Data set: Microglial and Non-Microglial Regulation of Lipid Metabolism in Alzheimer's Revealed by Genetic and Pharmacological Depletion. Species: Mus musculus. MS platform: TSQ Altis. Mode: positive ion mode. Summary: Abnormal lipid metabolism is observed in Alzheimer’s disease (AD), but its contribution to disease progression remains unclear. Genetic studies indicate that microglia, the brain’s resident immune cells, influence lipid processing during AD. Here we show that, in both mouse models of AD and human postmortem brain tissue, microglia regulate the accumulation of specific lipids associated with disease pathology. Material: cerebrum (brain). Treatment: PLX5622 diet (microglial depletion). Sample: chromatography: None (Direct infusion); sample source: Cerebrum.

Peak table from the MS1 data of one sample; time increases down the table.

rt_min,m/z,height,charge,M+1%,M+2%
0.52,642.5,1.8e5,-,-,-
0.53,880.7,3.9e5,-,-,-
0.53,892.3,2.8e5,-,-,-
0.53,980.8,2.6e5,-,-,-
0.53,883.0,2.6e5,-,-,-
0.53,922.5,2.6e5,-,-,-
0.53,976.3,2.5e5,-,-,-
0.53,649.7,2.0e5,-,-,-
0.53,685.3,1.8e5,-,-,-
0.53,603.0,1.7e5,-,-,-
0.53,620.2,1.5e5,-,-,-
0.55,716.5,3.3e5,-,-,-
0.55,861.6,3.1e5,-,-,-
0.55,826.9,2.9e5,-,-,-
0.55,690.6,2.8e5,-,-,-
0.55,982.3,2.7e5,-,-,-
0.55,908.5,2.6e5,-,-,-
0.55,881.4,2.6e5,-,-,-
0.55,988.0,2.4e5,-,-,-
0.55,992.1,2.2e5,-,-,-
0.55,621.0,1.9e5,-,-,-
0.55,608.3,1.3e5,-,-,-
0.56,748.9,5.8e5,-,-,-
0.56,603.5,4.9e5,1,54,-
0.56,827.6,3.5e5,-,-,-
0.56,744.2,3.3e5,-,-,-
0.56,687.6,2.9e5,-,-,-
0.56,920.3,2.7e5,-,-,-
0.56,930.0,2.7e5,-,-,-
0.56,969.8,2.5e5,-,-,-
0.56,973.3,2.4e5,-,-,-
0.56,987.0,2.2e5,-,-,-
0.56,610.1,1.7e5,-,-,-
0.57,876.8,2.8e5,-,-,-
0.57,872.2,2.7e5,-,-,-
0.57,936.3,2.6e5,1,85,-
0.57,994.6,2.5e5,1,87,-
0.57,978.0,2.4e5,-,-,-
0.57,940.2,2.2e5,-,-,-
0.57,984.6,2.2e5,-,-,-
